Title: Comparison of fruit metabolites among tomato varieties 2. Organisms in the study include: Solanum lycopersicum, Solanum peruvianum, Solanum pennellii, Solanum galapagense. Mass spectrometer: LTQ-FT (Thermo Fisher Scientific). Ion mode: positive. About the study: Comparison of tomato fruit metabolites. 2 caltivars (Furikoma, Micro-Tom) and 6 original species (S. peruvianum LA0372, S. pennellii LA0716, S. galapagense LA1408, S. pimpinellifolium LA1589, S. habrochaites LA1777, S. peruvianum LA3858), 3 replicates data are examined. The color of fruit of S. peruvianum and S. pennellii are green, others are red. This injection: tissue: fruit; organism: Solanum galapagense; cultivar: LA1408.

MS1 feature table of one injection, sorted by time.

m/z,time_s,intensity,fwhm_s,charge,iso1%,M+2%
236.184,2657,9.0e4,26,-,-,-
327.271,2657,1.3e4,19,-,-,-
380.042,2657,8.7e3,38,-,-,-
236.178,2659,6.9e3,24,-,-,-
785.573,2661,1.9e4,12,-,-,-
779.551,2661,1.6e4,58,-,-,-
941.597,2661,1.4e4,36,-,-,-
818.416,2661,1.2e4,28,-,-,-
1103.714,2661,8.4e3,10,-,-,-
1123.719,2661,6.1e3,12,-,-,-
382.030,2662,1.7e4,29,-,-,-
785.609,2662,7.1e3,17,-,-,-
490.288,2664,1.4e4,60,-,-,-
617.504,2666,1.6e4,58,-,-,-
658.542,2666,1.1e4,51,-,-,-
960.658,2671,1.5e4,33,-,-,-
239.212,2671,8.5e3,24,-,-,-
810.939,2671,8.0e3,23,-,-,-
611.299,2671,5.7e3,11,-,-,-
728.509,2671,5.6e3,17,-,-,-
782.542,2673,1.2e4,28,-,-,-
327.272,2673,1.1e4,19,-,-,-
236.187,2673,6.8e3,11,-,-,-
941.625,2675,7.2e4,60,1,65,18
308.001,2675,2.3e4,12,-,-,-
574.469,2675,2.1e4,17,-,-,-
963.608,2675,1.1e4,19,-,-,-
311.995,2675,6.1e3,12,-,-,-
379.040,2676,7.6e4,9,-,-,-
958.650,2676,6.4e4,68,1,59,-
782.589,2676,1.2e4,26,-,-,-
618.506,2676,8.8e3,33,-,-,-
617.526,2676,8.7e3,42,-,-,-
779.571,2678,1.0e5,61,1,52,14
309.998,2678,2.7e4,21,-,-,-
540.604,2678,1.9e4,34,-,-,-
541.617,2678,1.6e4,38,-,-,-
1120.735,2678,1.4e4,58,-,-,-
539.432,2678,1.2e4,14,-,-,-
759.558,2678,1.2e4,34,-,-,-
235.176,2678,1.1e4,9,-,-,-
540.956,2678,8.1e3,63,-,-,-
759.592,2678,7.0e3,14,-,-,-
1124.646,2682,7.5e3,22,-,-,-
810.381,2683,1.2e4,40,-,-,-
1118.687,2683,9.1e3,12,-,-,-
236.178,2683,6.2e3,19,-,-,-
379.027,2683,5.4e3,12,-,-,-
309.998,2688,2.3e4,7,-,-,-
541.273,2688,5.2e3,13,-,-,-
1132.744,2690,1.4e4,36,1,58,-
143.061,2690,7.2e3,51,-,-,-
522.348,2692,2.0e4,20,-,-,-
380.042,2692,1.0e4,29,-,-,-
785.609,2692,7.5e3,15,-,-,-
818.415,2693,1.2e4,59,-,-,-
958.621,2693,7.5e3,37,-,-,-
546.280,2695,9.8e3,10,-,-,-
377.042,2697,9.7e4,60,-,-,-
381.036,2697,2.8e4,48,-,-,-
309.998,2697,2.4e4,32,-,-,-
610.296,2697,1.5e4,87,-,-,-
327.272,2697,1.3e4,25,-,-,-
540.621,2697,9.4e3,76,-,-,-
941.576,2697,6.8e3,27,-,-,-
541.282,2698,3.3e4,66,-,-,-
266.233,2698,2.2e4,60,-,-,-
609.240,2698,9.6e3,124,-,-,-
618.507,2698,7.1e3,18,-,-,-
759.592,2698,6.2e3,10,-,-,-
610.318,2700,5.5e3,17,-,-,-
784.557,2702,1.9e4,20,-,-,-
378.020,2702,7.9e3,44,-,-,-
772.587,2703,1.3e4,44,-,-,-
788.548,2705,9.8e3,28,-,-,-
309.995,2705,5.7e3,10,-,-,-
810.938,2707,8.3e3,44,-,-,-
382.030,2708,1.7e4,22,-,-,-
235.175,2708,6.2e3,24,-,-,-
397.383,2710,1.1e4,17,-,-,-
1119.692,2710,6.3e3,24,-,-,-
279.159,2712,3.0e4,12,-,-,-
541.615,2712,1.3e4,39,-,-,-
1133.748,2712,9.2e3,19,-,-,-
545.946,2712,8.8e3,15,-,-,-
380.042,2712,8.0e3,27,-,-,-
359.755,2714,9.7e3,22,-,-,-
236.184,2715,9.7e4,26,-,-,-
381.036,2715,3.0e4,17,-,-,-
308.001,2715,2.5e4,17,-,-,-
678.480,2717,1.5e4,17,-,-,-
782.552,2717,1.4e4,10,-,-,-
1253.535,2717,1.1e4,67,-,-,-
609.310,2719,1.2e4,34,-,-,-
239.212,2719,7.7e3,30,-,-,-
377.043,2722,7.5e4,8,-,-,-
249.206,2725,2.0e4,77,-,-,-
810.383,2725,1.5e4,29,2,92,-
469.348,2725,1.0e4,51,-,-,-
236.178,2725,7.3e3,32,-,-,-
540.604,2727,1.8e4,67,-,-,-
345.282,2727,1.1e4,58,-,-,-
814.562,2727,1.1e4,29,-,-,-
459.384,2727,1.1e4,10,-,-,-
1118.688,2727,8.8e3,37,-,-,-
237.187,2727,8.1e3,22,-,-,-
759.556,2727,6.2e3,14,-,-,-
634.455,2729,1.9e4,15,-,-,-
942.625,2729,7.8e3,10,-,-,-
609.312,2729,7.7e3,17,-,-,-
770.535,2729,6.6e3,21,-,-,-
1101.699,2731,5.3e4,1166,1,75,-
309.998,2731,2.6e4,12,-,-,-
382.030,2731,2.2e4,38,-,-,-
266.233,2731,2.1e4,43,-,-,-
780.556,2731,1.4e4,32,-,-,-
311.995,2731,1.0e4,36,-,-,-
379.031,2731,5.4e3,39,-,-,-
308.001,2732,3.0e4,24,-,-,-
376.023,2734,7.6e3,82,-,-,-
772.588,2736,1.1e4,33,-,-,-
380.042,2738,9.3e3,34,-,-,-
811.382,2739,5.8e3,17,-,-,-
758.555,2741,1.6e4,40,-,-,-
590.428,2743,2.2e4,19,-,-,-
477.280,2743,1.6e4,26,-,-,-
266.234,2743,1.4e4,10,-,-,-
338.342,2743,1.2e4,14,-,-,-
310.311,2743,1.1e4,15,-,-,-
377.043,2746,7.2e4,10,-,-,-
785.573,2746,2.1e4,110,-,-,-
915.607,2748,4.3e4,50,1,54,-
716.507,2748,6.6e3,10,-,-,-
309.998,2750,2.7e4,34,-,-,-
376.023,2750,7.0e3,19,-,-,-
587.360,2751,4.3e4,10,1,25,-
625.316,2751,4.1e4,10,-,-,-
609.342,2751,3.7e4,10,-,-,-
546.401,2751,3.7e4,19,-,-,-
618.402,2751,3.7e4,10,-,-,-
592.503,2751,2.7e4,57,-,-,-
308.001,2751,2.4e4,14,-,-,-
604.375,2751,2.1e4,12,-,-,-
645.413,2751,1.3e4,10,-,-,-
753.554,2756,6.7e4,57,1,43,-
591.500,2756,6.2e4,53,-,-,-
786.597,2756,3.5e4,314,-,-,-
380.042,2756,1.1e4,10,-,-,-
460.416,2758,3.5e4,10,-,-,-
249.206,2758,2.0e4,82,-,-,-
327.272,2758,1.6e4,45,-,-,-
273.076,2758,1.2e4,82,-,-,-
1120.738,2758,8.8e3,12,-,-,-
759.557,2758,6.6e3,16,-,-,-
338.342,2760,2.4e4,16,-,-,-
784.605,2760,2.3e4,190,-,-,-
810.381,2760,1.3e4,36,-,-,-
811.401,2760,1.3e4,10,-,-,-
818.916,2760,1.1e4,39,-,-,-
780.558,2760,1.0e4,21,-,-,-
788.549,2760,8.7e3,14,-,-,-
932.634,2762,5.2e4,55,1,56,-
502.375,2762,3.2e4,17,-,-,-
345.282,2762,1.2e4,21,-,-,-
915.584,2762,9.3e3,19,-,-,-
1101.661,2762,8.4e3,68,-,-,-
726.362,2762,8.1e3,16,-,-,-
610.303,2762,7.3e3,12,-,-,-
591.489,2763,1.4e4,38,-,-,-
810.436,2763,1.0e4,139,-,-,-
932.607,2763,8.9e3,38,-,-,-
572.454,2765,1.3e4,10,-,-,-
308.001,2767,2.8e4,16,-,-,-
753.536,2767,9.0e3,43,-,-,-
791.532,2767,8.6e3,31,-,-,-
461.419,2768,1.4e4,29,-,-,-
1123.719,2770,8.6e3,33,-,-,-
458.348,2772,3.4e4,19,-,-,-
540.604,2772,1.4e4,14,-,-,-
814.562,2772,1.0e4,40,-,-,-
460.416,2774,4.3e4,35,-,-,-
266.233,2774,1.7e4,14,-,-,-
811.403,2774,8.0e3,24,-,-,-
443.389,2775,2.7e4,43,-,-,-
425.378,2775,2.1e4,51,-,-,-
378.020,2775,9.0e3,26,-,-,-
1140.619,2775,5.5e3,9,-,-,-
602.370,2777,3.5e4,7,-,-,-
338.342,2777,2.0e4,14,-,-,-
382.030,2777,1.8e4,22,-,-,-
623.300,2777,1.5e4,7,-,-,-
419.278,2777,1.3e4,17,-,-,-
414.322,2779,2.9e4,15,-,-,-
785.609,2779,9.8e3,9,-,-,-
469.348,2779,7.2e3,14,-,-,-
428.339,2780,1.2e4,14,-,-,-
370.296,2782,9.4e3,17,-,-,-
376.023,2784,6.6e3,13,-,-,-
236.184,2786,9.1e4,10,-,-,-
470.358,2786,1.3e4,59,-,-,-
